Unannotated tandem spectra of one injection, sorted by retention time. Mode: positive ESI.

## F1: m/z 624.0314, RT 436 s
393.9701 | 32,
413.9760 | 25,
415.9698 | 30,
455.9874 | 26,
475.9922 | 36,
477.9894 | 47,
540.0050 | 125,
558.0159 | 48,
622.0289 | 999,
624.0316 | 27

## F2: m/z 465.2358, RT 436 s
141.9594 | 144,
185.0675 | 121,
195.0997 | 174,
221.0207 | 121,
294.3128 | 157,
319.1896 | 123,
339.3020 | 124,
349.2673 | 121,
409.1708 | 292,
465.2364 | 999

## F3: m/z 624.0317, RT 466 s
331.9524 | 22,
393.9704 | 33,
415.9723 | 22,
455.9877 | 30,
475.9916 | 41,
477.9875 | 53,
540.0052 | 137,
541.0077 | 27,
558.0153 | 49,
622.0288 | 999

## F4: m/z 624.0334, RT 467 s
393.9713 | 39,
413.9766 | 26,
415.9723 | 28,
455.9854 | 31,
475.9925 | 36,
477.9875 | 57,
540.0050 | 148,
558.0155 | 49,
622.0285 | 999,
624.0356 | 28

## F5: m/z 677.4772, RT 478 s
184.0723 | 399,
235.1828 | 71,
264.2671 | 118,
294.3128 | 69,
313.1559 | 57,
329.2173 | 59,
339.2285 | 64,
417.3137 | 61,
495.4046 | 58,
677.4777 | 999

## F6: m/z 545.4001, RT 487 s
125.9940 | 43,
136.9290 | 68,
163.0168 | 45,
173.0178 | 40,
275.1140 | 43,
346.0613 | 40,
381.2852 | 44,
478.3477 | 46,
535.9766 | 47,
545.3983 | 999

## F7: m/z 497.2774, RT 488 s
135.0953 | 108,
151.1502 | 99,
167.0805 | 122,
184.0757 | 254,
262.8795 | 118,
283.1749 | 177,
441.2115 | 228,
442.2182 | 158,
485.5127 | 99,
497.2767 | 999

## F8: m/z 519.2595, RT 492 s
124.9964 | 95,
184.0721 | 104,
251.0479 | 232,
252.0483 | 122,
307.1066 | 423,
363.1683 | 246,
364.1768 | 176,
419.2311 | 121,
439.8419 | 96,
519.2561 | 999

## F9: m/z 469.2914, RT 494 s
99.0488 | 106,
121.0981 | 83,
313.1244 | 104,
315.1607 | 88,
329.2030 | 139,
339.1225 | 96,
343.2265 | 377,
410.1777 | 84,
460.7704 | 83,
469.2921 | 999

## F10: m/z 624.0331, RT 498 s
331.9537 | 29,
393.9712 | 49,
413.9759 | 34,
455.9855 | 39,
475.9919 | 41,
477.9883 | 61,
540.0049 | 142,
558.0148 | 40,
622.0288 | 999,
624.0328 | 30

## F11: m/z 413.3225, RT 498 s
119.1028 | 94,
125.0037 | 178,
137.1339 | 90,
161.0962 | 94,
161.1391 | 93,
184.0726 | 140,
231.9840 | 100,
234.0808 | 138,
341.2491 | 93,
413.3230 | 999

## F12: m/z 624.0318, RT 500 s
393.9700 | 28,
413.9763 | 25,
415.9719 | 23,
455.9877 | 29,
475.9924 | 35,
477.9884 | 49,
540.0045 | 122,
558.0160 | 37,
622.0291 | 999,
624.0339 | 27

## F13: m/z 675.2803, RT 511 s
135.0769 | 116,
138.0549 | 94,
184.0732 | 790,
205.1603 | 83,
276.1408 | 92,
391.1331 | 79,
408.9470 | 79,
409.1712 | 154,
471.1365 | 83,
675.2797 | 999

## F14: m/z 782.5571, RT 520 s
124.9966 | 44,
146.9797 | 229,
184.0713 | 999,
577.5083 | 104,
578.5172 | 38,
599.4944 | 140,
600.4940 | 97,
723.4846 | 113,
724.4902 | 69,
782.5566 | 145

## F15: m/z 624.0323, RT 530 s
393.9700 | 30,
413.9771 | 21,
415.9709 | 24,
455.9855 | 35,
475.9925 | 34,
477.9877 | 60,
540.0049 | 124,
558.0146 | 47,
622.0286 | 999,
624.0314 | 23

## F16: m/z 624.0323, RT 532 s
393.9695 | 33,
413.9752 | 24,
415.9720 | 24,
455.9859 | 38,
475.9922 | 36,
477.9885 | 52,
540.0042 | 140,
558.0156 | 42,
622.0286 | 999,
624.0324 | 28

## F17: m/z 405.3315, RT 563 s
58.9101 | 120,
93.0724 | 146,
124.9993 | 389,
184.0741 | 999,
185.0786 | 196,
239.0363 | 173,
264.2671 | 853,
339.2233 | 216,
359.0979 | 123,
405.3353 | 608

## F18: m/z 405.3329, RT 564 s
59.0292 | 83,
125.0000 | 359,
184.0729 | 999,
250.1808 | 87,
262.2503 | 81,
264.2674 | 674,
265.2726 | 113,
282.2348 | 90,
403.3226 | 95,
405.3355 | 270

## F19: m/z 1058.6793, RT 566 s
272.2573 | 321,
282.2805 | 273,
300.2911 | 223,
536.4978 | 257,
554.5161 | 923,
555.5216 | 376,
556.5183 | 181,
572.5244 | 999,
573.5287 | 599,
574.5266 | 203

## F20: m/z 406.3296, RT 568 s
124.9991 | 208,
170.9923 | 46,
184.0730 | 999,
185.0785 | 83,
189.0038 | 56,
239.1133 | 41,
264.2679 | 713,
265.2693 | 94,
360.3225 | 162,
368.3960 | 44

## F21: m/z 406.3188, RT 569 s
124.9976 | 167,
158.9924 | 58,
170.9922 | 48,
184.0685 | 999,
185.0698 | 108,
203.0160 | 90,
264.2618 | 400,
265.2661 | 158,
360.3119 | 136,
361.3141 | 97

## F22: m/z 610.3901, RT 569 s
98.9800 | 99,
155.0051 | 270,
173.0193 | 256,
184.0691 | 176,
301.1344 | 110,
425.3884 | 999,
426.3918 | 380,
428.3959 | 91,
438.3789 | 253,
439.3835 | 92

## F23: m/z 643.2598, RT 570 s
129.0112 | 46,
184.0640 | 60,
236.9377 | 61,
332.2562 | 60,
341.3063 | 55,
375.1524 | 82,
454.2586 | 46,
622.2805 | 46,
623.2752 | 49,
643.2598 | 999

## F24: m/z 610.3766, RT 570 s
98.9804 | 115,
106.0418 | 124,
155.0032 | 135,
173.0141 | 230,
184.0620 | 134,
425.3772 | 999,
426.3810 | 392,
438.3712 | 324,
439.3724 | 86,
506.3493 | 150

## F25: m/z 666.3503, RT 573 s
184.0667 | 383,
339.2812 | 270,
367.7446 | 155,
393.9597 | 155,
621.2946 | 999,
622.0146 | 741,
622.2990 | 490,
623.0125 | 210,
623.3288 | 187,
624.0193 | 159

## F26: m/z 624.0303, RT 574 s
331.9525 | 25,
393.9678 | 35,
413.9738 | 25,
455.9843 | 28,
475.9897 | 38,
477.9856 | 63,
540.0030 | 138,
558.0129 | 47,
622.0261 | 999,
624.0319 | 33

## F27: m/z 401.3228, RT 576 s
135.1095 | 127,
145.0942 | 153,
157.0944 | 171,
159.1093 | 193,
173.1240 | 157,
175.1025 | 209,
184.0632 | 193,
365.3081 | 167,
383.3154 | 180,
401.3242 | 999

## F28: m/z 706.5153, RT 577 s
184.0647 | 775,
244.2144 | 246,
264.2539 | 308,
282.2682 | 695,
300.2745 | 441,
339.2701 | 390,
508.4476 | 381,
526.4578 | 999,
544.4715 | 265,
563.5146 | 506

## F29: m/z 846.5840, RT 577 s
95.0787 | 175,
138.0513 | 125,
184.0648 | 999,
185.0675 | 140,
204.0755 | 156,
339.2734 | 116,
659.5635 | 240,
661.5830 | 930,
662.5913 | 391,
663.5930 | 159

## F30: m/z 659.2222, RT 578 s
184.0537 | 47,
186.0564 | 19,
204.0652 | 25,
391.1263 | 32,
484.8362 | 18,
582.1927 | 20,
583.1941 | 56,
638.2451 | 18,
639.2427 | 35,
659.2218 | 999

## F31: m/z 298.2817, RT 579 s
102.0811 | 108,
103.0649 | 37,
116.0974 | 51,
123.0653 | 20,
130.1091 | 27,
181.1446 | 25,
210.8638 | 28,
257.1465 | 20,
257.2243 | 26,
298.2814 | 999

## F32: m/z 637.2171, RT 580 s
147.0964 | 75,
239.0132 | 63,
336.9767 | 390,
393.0320 | 373,
469.0516 | 70,
525.1060 | 386,
526.1096 | 83,
581.1615 | 999,
582.1641 | 320,
637.2162 | 302

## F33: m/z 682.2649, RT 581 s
336.9775 | 235,
393.0299 | 239,
394.0321 | 195,
526.1089 | 342,
581.1620 | 390,
582.1620 | 999,
583.1666 | 350,
637.2172 | 240,
638.2158 | 608,
639.2188 | 252

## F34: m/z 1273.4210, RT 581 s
393.0300 | 23,
525.1037 | 48,
581.1582 | 416,
582.1614 | 133,
583.1635 | 36,
637.2132 | 999,
638.2162 | 335,
639.2189 | 79

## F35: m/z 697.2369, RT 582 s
336.9756 | 29,
393.0287 | 67,
525.1020 | 74,
581.1568 | 347,
582.1612 | 84,
583.1686 | 30,
637.2120 | 234,
638.2143 | 69,
659.1913 | 999,
660.1934 | 213

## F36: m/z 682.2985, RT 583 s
336.9905 | 242,
393.0471 | 200,
525.1288 | 228,
526.1329 | 290,
581.1877 | 408,
582.1919 | 999,
583.1942 | 304,
637.2464 | 279,
638.2460 | 533,
639.2496 | 262

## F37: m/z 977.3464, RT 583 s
184.0536 | 31,
581.1919 | 45,
582.1920 | 55,
637.2435 | 153,
638.2498 | 109,
639.2469 | 31,
659.2231 | 999,
660.2297 | 414,
661.2330 | 66,
677.2285 | 46

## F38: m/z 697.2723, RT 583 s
184.0540 | 26,
336.9870 | 33,
393.0511 | 34,
525.1274 | 54,
581.1879 | 164,
582.1888 | 78,
637.2476 | 113,
638.2487 | 57,
659.2239 | 999,
660.2296 | 241

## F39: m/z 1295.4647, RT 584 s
184.0577 | 160,
231.1460 | 76,
307.1139 | 71,
637.2423 | 146,
638.2475 | 98,
639.3604 | 74,
659.2264 | 999,
660.2255 | 368,
661.2360 | 87,
797.8056 | 79

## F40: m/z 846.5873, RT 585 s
95.0807 | 84,
135.1112 | 76,
184.0658 | 999,
339.2793 | 120,
352.2725 | 142,
659.5718 | 200,
660.5793 | 131,
661.5859 | 655,
662.5878 | 432,
663.5875 | 163

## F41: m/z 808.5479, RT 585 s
146.9753 | 268,
184.0666 | 999,
603.5090 | 124,
604.5189 | 75,
625.4934 | 227,
626.4978 | 105,
749.4756 | 185,
750.4799 | 115,
750.5488 | 95,
808.5533 | 254

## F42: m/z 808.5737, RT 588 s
146.9799 | 277,
184.0709 | 999,
603.5315 | 126,
605.5400 | 99,
625.5103 | 217,
626.5137 | 94,
627.5184 | 78,
749.4890 | 146,
750.4993 | 134,
808.5751 | 205

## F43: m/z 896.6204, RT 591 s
184.0720 | 196,
264.2639 | 145,
282.2778 | 389,
283.2805 | 185,
300.2878 | 248,
536.4999 | 293,
554.5094 | 852,
555.5117 | 480,
572.5178 | 999,
573.5240 | 491

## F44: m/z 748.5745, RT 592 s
184.0715 | 999,
185.0735 | 119,
186.0764 | 53,
577.5089 | 40,
603.5151 | 31,
605.5411 | 140,
606.5509 | 38,
607.5508 | 40,
746.5309 | 33,
748.5718 | 74

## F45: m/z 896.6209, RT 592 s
264.2655 | 119,
272.2555 | 95,
282.2770 | 474,
300.2881 | 173,
318.2982 | 86,
536.4985 | 148,
554.5093 | 999,
555.5082 | 356,
572.5199 | 671,
573.5215 | 318

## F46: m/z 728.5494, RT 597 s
135.1136 | 126,
184.0721 | 586,
265.2487 | 124,
306.2740 | 169,
307.2962 | 129,
337.2688 | 999,
339.2846 | 566,
340.2868 | 159,
392.2850 | 336,
588.5303 | 167

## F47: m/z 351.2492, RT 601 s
125.0000 | 353,
126.0030 | 72,
147.0871 | 56,
166.0700 | 60,
178.1646 | 53,
184.0725 | 999,
185.0750 | 67,
256.2628 | 68,
262.2521 | 573,
263.2532 | 124

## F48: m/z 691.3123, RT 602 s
184.0718 | 373,
184.0953 | 73,
218.0579 | 62,
313.2704 | 89,
344.3700 | 70,
369.7340 | 79,
370.2501 | 67,
400.0600 | 68,
469.3480 | 63,
691.3104 | 999

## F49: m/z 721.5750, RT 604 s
124.9960 | 63,
184.0721 | 999,
185.0750 | 127,
282.2769 | 97,
300.2840 | 67,
540.4894 | 178,
541.4944 | 83,
558.5020 | 72,
578.5115 | 59,
718.5690 | 56

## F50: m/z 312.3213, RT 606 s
100.0751 | 47,
116.1022 | 65,
125.0927 | 45,
133.0636 | 41,
139.9867 | 44,
177.0842 | 49,
271.1620 | 45,
295.0687 | 47,
310.3051 | 66,
312.3214 | 999

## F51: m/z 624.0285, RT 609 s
331.9515 | 25,
393.9672 | 36,
415.9680 | 20,
455.9846 | 31,
475.9901 | 28,
477.9855 | 62,
540.0017 | 126,
558.0118 | 56,
622.0247 | 999,
624.0289 | 30

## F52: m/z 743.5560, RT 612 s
146.9809 | 171,
184.0705 | 999,
560.4931 | 477,
561.4965 | 205,
562.4963 | 65,
603.5266 | 66,
605.5323 | 50,
684.4833 | 368,
685.4863 | 142,
743.5511 | 269

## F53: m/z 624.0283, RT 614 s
393.9678 | 38,
413.9735 | 20,
455.9830 | 34,
475.9894 | 39,
477.9849 | 64,
540.0019 | 136,
558.0120 | 45,
622.0247 | 999,
624.0288 | 29

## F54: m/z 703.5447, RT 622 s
124.9958 | 41,
184.0677 | 999,
185.0710 | 101,
186.0721 | 37,
313.2615 | 36,
339.2801 | 218,
340.2854 | 66,
364.2462 | 37,
524.4912 | 42,
563.5208 | 73

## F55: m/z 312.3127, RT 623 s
102.0871 | 147,
111.0792 | 76,
111.1127 | 62,
127.9848 | 56,
136.9562 | 60,
144.0738 | 57,
148.0809 | 67,
204.8448 | 56,
257.2534 | 54,
312.3123 | 999

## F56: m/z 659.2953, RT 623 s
109.0584 | 36,
137.0981 | 32,
165.0320 | 39,
184.0667 | 38,
204.0766 | 61,
274.0801 | 37,
321.2362 | 34,
341.3016 | 45,
593.9923 | 65,
659.2961 | 999

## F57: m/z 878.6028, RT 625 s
184.0703 | 360,
252.2642 | 270,
264.2631 | 999,
265.2660 | 241,
282.2748 | 375,
506.4825 | 211,
518.4810 | 680,
519.4882 | 240,
536.4930 | 686,
537.4955 | 415

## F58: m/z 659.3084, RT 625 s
184.0690 | 140,
204.0803 | 175,
251.0356 | 96,
258.1813 | 106,
264.2637 | 128,
279.1961 | 105,
361.1843 | 121,
396.3192 | 103,
417.9772 | 99,
659.3102 | 999

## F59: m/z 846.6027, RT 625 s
139.1444 | 88,
184.0703 | 999,
185.0721 | 77,
340.2867 | 64,
352.2737 | 145,
659.5815 | 229,
660.5901 | 87,
661.5974 | 726,
662.6019 | 323,
663.6066 | 80

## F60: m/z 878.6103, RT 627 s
184.0706 | 365,
252.2666 | 304,
264.2655 | 999,
272.2570 | 201,
282.2773 | 194,
506.4863 | 202,
518.4858 | 476,
519.4908 | 269,
536.4967 | 611,
537.5005 | 200

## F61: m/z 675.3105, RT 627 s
109.1034 | 56,
153.0539 | 62,
161.0344 | 72,
184.0700 | 480,
185.0708 | 85,
364.2492 | 73,
367.1982 | 77,
473.2496 | 60,
643.2861 | 81,
675.3113 | 999

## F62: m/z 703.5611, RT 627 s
124.9970 | 57,
135.1128 | 43,
184.0721 | 999,
185.0766 | 161,
268.2691 | 42,
311.2602 | 43,
339.2858 | 150,
340.2877 | 51,
364.2546 | 60,
563.5306 | 72

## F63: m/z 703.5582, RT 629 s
124.9968 | 39,
184.0712 | 999,
185.0745 | 107,
313.2661 | 47,
339.2854 | 203,
340.2874 | 61,
364.2540 | 40,
365.2595 | 47,
563.5271 | 64,
564.5311 | 49

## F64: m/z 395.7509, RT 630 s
104.0276 | 136,
154.9911 | 122,
170.0339 | 127,
170.9927 | 163,
173.0106 | 137,
184.0723 | 999,
236.2312 | 212,
256.0907 | 120,
264.2679 | 597,
265.2695 | 278

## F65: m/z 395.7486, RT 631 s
97.0365 | 132,
116.9710 | 232,
124.9978 | 177,
138.9051 | 131,
184.0710 | 999,
236.2354 | 258,
262.2484 | 186,
264.2661 | 784,
264.3296 | 142,
266.2787 | 212

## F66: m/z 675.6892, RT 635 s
109.1033 | 45,
135.1192 | 49,
142.1249 | 53,
149.1348 | 46,
303.3106 | 172,
304.3140 | 47,
321.3219 | 230,
322.3245 | 67,
338.3488 | 999,
339.3515 | 250

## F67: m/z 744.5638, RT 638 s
124.9952 | 35,
137.1256 | 25,
184.0679 | 999,
185.0708 | 74,
505.3276 | 34,
603.5106 | 102,
604.5193 | 37,
605.5300 | 152,
606.5289 | 63,
744.5590 | 35

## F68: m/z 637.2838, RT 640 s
147.1110 | 65,
184.0673 | 185,
215.1330 | 59,
393.0727 | 59,
449.1323 | 281,
450.1380 | 82,
495.4257 | 49,
581.2195 | 206,
582.2316 | 71,
637.2807 | 999

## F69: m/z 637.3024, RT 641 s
149.1455 | 116,
179.0596 | 117,
184.0735 | 369,
211.2056 | 200,
271.2029 | 129,
369.1821 | 129,
449.1482 | 432,
453.4212 | 107,
495.4347 | 116,
637.3011 | 999

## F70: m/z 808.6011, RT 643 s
125.0009 | 64,
146.9859 | 260,
184.0776 | 999,
185.0791 | 83,
264.2721 | 69,
603.5491 | 204,
625.5319 | 194,
749.5264 | 112,
751.5330 | 53,
808.5978 | 263

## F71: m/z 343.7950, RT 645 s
125.0029 | 296,
184.0772 | 999,
184.1061 | 62,
222.2274 | 41,
224.1815 | 51,
256.2726 | 45,
264.2732 | 821,
265.2760 | 188,
266.2856 | 30,
330.2432 | 30

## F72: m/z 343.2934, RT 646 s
96.0841 | 51,
98.9872 | 35,
104.1087 | 22,
125.0020 | 300,
166.0646 | 45,
184.0773 | 999,
185.0814 | 83,
256.2679 | 41,
264.2735 | 557,
265.2777 | 153

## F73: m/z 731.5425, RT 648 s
184.0754 | 999,
185.0774 | 83,
280.2682 | 52,
339.2912 | 74,
472.2879 | 59,
520.5123 | 74,
521.2684 | 173,
522.2688 | 57,
523.2689 | 111,
669.4934 | 68

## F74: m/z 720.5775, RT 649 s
184.0709 | 999,
185.0724 | 101,
282.2750 | 48,
300.2851 | 64,
520.4985 | 43,
538.5104 | 109,
539.5137 | 50,
542.4832 | 87,
556.5198 | 77,
666.4733 | 86

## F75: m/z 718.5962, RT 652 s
184.0773 | 999,
264.2739 | 273,
282.2849 | 374,
300.2961 | 377,
318.3062 | 228,
520.5189 | 161,
538.5289 | 742,
539.5333 | 287,
556.5396 | 440,
557.5443 | 158

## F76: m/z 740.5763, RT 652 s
125.0029 | 71,
146.9829 | 61,
184.0770 | 999,
339.2155 | 60,
410.2297 | 39,
537.5317 | 39,
601.5297 | 40,
683.5154 | 91,
684.5191 | 39,
740.5769 | 517

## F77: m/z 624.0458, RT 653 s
393.9787 | 41,
413.9853 | 30,
415.9803 | 25,
455.9964 | 32,
476.0027 | 34,
477.9988 | 67,
540.0181 | 121,
558.0277 | 48,
622.0422 | 999,
624.0438 | 26

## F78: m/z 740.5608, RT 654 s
104.1072 | 49,
124.9981 | 41,
146.9811 | 81,
184.0735 | 999,
339.2078 | 66,
537.5203 | 49,
601.5231 | 48,
683.4907 | 124,
684.4992 | 42,
740.5637 | 415

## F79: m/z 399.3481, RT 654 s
116.9714 | 307,
117.9576 | 117,
156.0106 | 115,
181.0070 | 116,
184.0737 | 999,
210.0424 | 146,
236.0591 | 123,
264.2673 | 178,
268.9998 | 110,
370.2467 | 114

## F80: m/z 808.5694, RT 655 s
124.9974 | 43,
146.9791 | 152,
184.0710 | 999,
185.0750 | 57,
603.5228 | 62,
625.5058 | 130,
626.5065 | 65,
627.5180 | 31,
749.4963 | 96,
808.5677 | 78

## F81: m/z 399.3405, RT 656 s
115.9625 | 96,
117.9580 | 105,
124.9991 | 130,
184.0710 | 999,
229.9211 | 97,
258.0006 | 186,
264.2653 | 182,
266.0698 | 92,
293.1449 | 96,
317.9823 | 101

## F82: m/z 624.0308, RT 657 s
351.9579 | 21,
393.9686 | 35,
413.9748 | 39,
455.9841 | 37,
475.9903 | 45,
477.9877 | 65,
540.0037 | 146,
558.0129 | 46,
622.0269 | 999,
624.0306 | 37

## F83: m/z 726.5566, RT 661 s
135.1185 | 50,
146.9818 | 76,
184.0732 | 999,
337.2745 | 55,
338.2766 | 44,
542.4879 | 163,
543.4902 | 124,
666.4807 | 128,
667.4846 | 49,
726.5571 | 44

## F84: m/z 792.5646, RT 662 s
109.1036 | 62,
155.0104 | 60,
184.0731 | 999,
185.0765 | 95,
265.2513 | 109,
341.3053 | 89,
352.2843 | 90,
605.5489 | 843,
606.5502 | 443,
607.5555 | 108

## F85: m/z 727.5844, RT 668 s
146.9846 | 697,
184.0770 | 999,
337.2769 | 168,
522.5378 | 191,
542.4975 | 147,
544.5148 | 806,
545.5182 | 418,
668.5106 | 902,
669.5129 | 371,
727.5845 | 512

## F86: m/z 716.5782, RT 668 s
184.0770 | 697,
252.2729 | 222,
264.2736 | 999,
265.2765 | 218,
282.2849 | 139,
506.4992 | 87,
518.5008 | 265,
519.5051 | 109,
520.5157 | 83,
536.5113 | 172

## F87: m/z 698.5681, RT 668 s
109.1050 | 85,
131.0918 | 78,
184.0773 | 999,
252.2710 | 171,
264.2732 | 276,
282.2840 | 71,
311.2672 | 70,
439.3544 | 71,
518.5019 | 78,
622.0353 | 74

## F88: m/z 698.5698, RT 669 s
184.0773 | 999,
252.2767 | 109,
253.2782 | 98,
264.2735 | 305,
265.2756 | 105,
266.2835 | 88,
338.2812 | 88,
339.2936 | 301,
518.5033 | 87,
622.0434 | 227

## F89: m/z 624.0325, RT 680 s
331.9535 | 26,
413.9771 | 28,
415.9724 | 32,
455.9863 | 27,
475.9922 | 35,
477.9884 | 56,
540.0053 | 138,
558.0167 | 45,
622.0294 | 999,
624.0345 | 32

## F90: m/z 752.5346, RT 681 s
146.9846 | 238,
184.0771 | 999,
185.0797 | 75,
361.2805 | 37,
547.4835 | 130,
569.4640 | 148,
570.4673 | 57,
693.4612 | 74,
694.4554 | 41,
752.5349 | 160

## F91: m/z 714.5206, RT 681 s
135.1210 | 32,
184.0771 | 999,
185.0818 | 65,
264.2738 | 44,
306.2838 | 41,
339.2956 | 32,
538.5262 | 47,
573.4985 | 258,
574.5038 | 116,
575.5038 | 37

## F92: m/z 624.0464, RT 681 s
331.9609 | 21,
393.9791 | 29,
415.9784 | 26,
455.9962 | 27,
476.0037 | 38,
477.9991 | 62,
540.0171 | 137,
558.0276 | 54,
622.0424 | 999,
624.0484 | 32

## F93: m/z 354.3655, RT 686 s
95.0816 | 94,
124.9970 | 130,
133.9311 | 72,
184.0690 | 999,
256.2621 | 72,
264.2654 | 279,
265.2695 | 97,
284.2908 | 358,
285.2893 | 140,
354.3651 | 764

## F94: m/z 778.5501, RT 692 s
146.9845 | 763,
184.0769 | 999,
185.0805 | 154,
573.4978 | 389,
595.4799 | 760,
596.4857 | 195,
597.4841 | 94,
719.4738 | 480,
720.4778 | 177,
778.5489 | 506

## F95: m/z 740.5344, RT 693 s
123.1187 | 106,
146.9835 | 191,
184.0766 | 621,
263.2418 | 132,
535.4836 | 108,
599.5134 | 999,
600.5176 | 431,
601.5219 | 155,
683.5023 | 172,
740.5405 | 124

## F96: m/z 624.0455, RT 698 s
393.9782 | 36,
415.9792 | 28,
455.9964 | 25,
476.0027 | 36,
477.9980 | 61,
540.0156 | 138,
541.0194 | 26,
558.0272 | 49,
622.0416 | 999,
624.0454 | 24

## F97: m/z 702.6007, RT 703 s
184.0771 | 981,
256.2683 | 270,
266.2888 | 194,
284.3003 | 449,
302.3111 | 171,
522.5338 | 999,
523.5381 | 431,
524.5392 | 115,
540.5458 | 340,
541.5471 | 166

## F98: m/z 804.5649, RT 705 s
146.9845 | 467,
184.0769 | 999,
185.0795 | 51,
599.5128 | 124,
600.5158 | 77,
621.4949 | 335,
622.4984 | 153,
745.4882 | 289,
746.4913 | 138,
804.5653 | 385

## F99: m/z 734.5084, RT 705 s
95.0870 | 56,
184.0764 | 999,
185.0791 | 63,
237.2243 | 82,
239.2426 | 53,
311.2654 | 52,
324.2599 | 54,
549.4976 | 502,
550.4995 | 255,
551.5019 | 87

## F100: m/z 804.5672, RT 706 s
146.9854 | 723,
184.0775 | 999,
465.2470 | 63,
599.5147 | 175,
600.5201 | 63,
621.4969 | 551,
622.5009 | 241,
745.4929 | 292,
746.4973 | 168,
804.5670 | 425

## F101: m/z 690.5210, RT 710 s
123.1173 | 53,
184.0775 | 155,
219.2130 | 51,
237.2285 | 80,
239.2403 | 106,
280.2669 | 67,
311.2659 | 51,
549.4982 | 999,
550.5019 | 512,
551.5027 | 75

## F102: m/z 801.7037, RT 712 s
146.9857 | 217,
184.0786 | 999,
185.0810 | 55,
599.5181 | 66,
621.5014 | 131,
622.5008 | 53,
661.6283 | 73,
662.6290 | 34,
745.4979 | 125,
746.4972 | 36

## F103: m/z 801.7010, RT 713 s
146.9853 | 143,
184.0780 | 999,
185.0801 | 47,
599.5190 | 54,
621.4976 | 142,
622.4966 | 44,
661.6254 | 47,
662.6281 | 43,
745.4915 | 84,
746.4982 | 47

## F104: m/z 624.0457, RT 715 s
331.9601 | 28,
393.9785 | 45,
415.9791 | 31,
455.9966 | 29,
476.0022 | 47,
477.9996 | 63,
540.0163 | 136,
558.0283 | 50,
622.0421 | 999,
624.0472 | 26

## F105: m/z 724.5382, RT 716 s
146.9835 | 225,
184.0769 | 789,
337.2803 | 999,
338.2843 | 308,
362.2834 | 129,
363.2961 | 125,
388.2668 | 142,
545.4675 | 192,
583.5104 | 177,
585.5404 | 178

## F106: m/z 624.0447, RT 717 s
393.9769 | 37,
413.9838 | 25,
415.9792 | 29,
455.9965 | 33,
476.0014 | 37,
477.9981 | 68,
540.0143 | 145,
558.0273 | 47,
622.0403 | 999,
624.0449 | 28

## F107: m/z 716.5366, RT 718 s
121.1033 | 91,
184.0772 | 999,
264.2737 | 121,
265.2619 | 77,
313.2782 | 64,
339.2920 | 70,
575.5139 | 401,
576.5170 | 264,
577.5229 | 169,
578.5294 | 94

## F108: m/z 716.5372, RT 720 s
121.1036 | 59,
123.1194 | 58,
184.0768 | 504,
282.2842 | 60,
337.2802 | 60,
339.2965 | 63,
575.5157 | 999,
576.5182 | 407,
577.5254 | 226,
578.5335 | 57

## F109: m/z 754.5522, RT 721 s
146.9853 | 999,
184.0779 | 838,
549.5010 | 352,
550.5031 | 134,
571.4821 | 459,
572.4865 | 240,
573.4925 | 83,
695.4790 | 509,
696.4803 | 210,
754.5518 | 615

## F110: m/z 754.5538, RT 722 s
146.9853 | 999,
184.0773 | 467,
439.2335 | 88,
549.5006 | 358,
550.5042 | 137,
571.4820 | 596,
572.4875 | 251,
695.4780 | 567,
696.4808 | 231,
754.5537 | 737

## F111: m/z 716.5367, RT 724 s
109.1031 | 38,
123.1183 | 46,
184.0772 | 113,
239.2419 | 39,
263.2417 | 68,
306.2839 | 45,
337.2778 | 37,
575.5141 | 999,
576.5172 | 359,
577.5211 | 107

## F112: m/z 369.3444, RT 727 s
105.0672 | 273,
109.0981 | 319,
119.0826 | 272,
133.0983 | 298,
135.1139 | 398,
147.1135 | 999,
149.1288 | 302,
161.1291 | 662,
175.1443 | 358,
369.3433 | 452

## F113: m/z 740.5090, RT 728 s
121.0960 | 48,
184.0696 | 999,
185.0742 | 91,
313.2675 | 82,
597.5073 | 51,
599.4889 | 235,
600.4907 | 89,
601.5051 | 290,
602.5091 | 98,
603.5186 | 77

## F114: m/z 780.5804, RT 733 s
146.9874 | 329,
184.0810 | 999,
185.0841 | 43,
575.5240 | 105,
576.5275 | 31,
597.5075 | 198,
598.5096 | 85,
721.5037 | 168,
722.5078 | 67,
780.5803 | 202

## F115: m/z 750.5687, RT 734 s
146.9865 | 187,
184.0804 | 999,
339.3018 | 80,
385.2890 | 255,
386.2928 | 86,
549.5063 | 84,
563.5248 | 94,
571.4888 | 114,
609.5506 | 102,
695.4839 | 102

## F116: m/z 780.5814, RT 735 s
146.9876 | 933,
184.0807 | 999,
575.5245 | 271,
576.5275 | 107,
597.5079 | 596,
598.5115 | 214,
721.5048 | 399,
722.5086 | 156,
723.5133 | 57,
780.5801 | 562

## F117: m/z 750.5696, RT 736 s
146.9859 | 129,
184.0807 | 999,
185.0845 | 147,
186.0829 | 63,
279.2735 | 73,
385.2880 | 194,
563.5254 | 153,
564.5239 | 85,
571.4917 | 59,
609.5454 | 109

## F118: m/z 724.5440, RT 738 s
119.0877 | 101,
121.1032 | 87,
184.0778 | 301,
203.1837 | 123,
266.2897 | 189,
279.2746 | 158,
361.2825 | 999,
362.2855 | 263,
364.2687 | 335,
583.5211 | 108

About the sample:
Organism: Homo sapiens
Acquired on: maXis
Preparation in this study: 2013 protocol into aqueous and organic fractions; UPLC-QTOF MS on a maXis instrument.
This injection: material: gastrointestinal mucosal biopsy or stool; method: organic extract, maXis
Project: Human dataset
Repository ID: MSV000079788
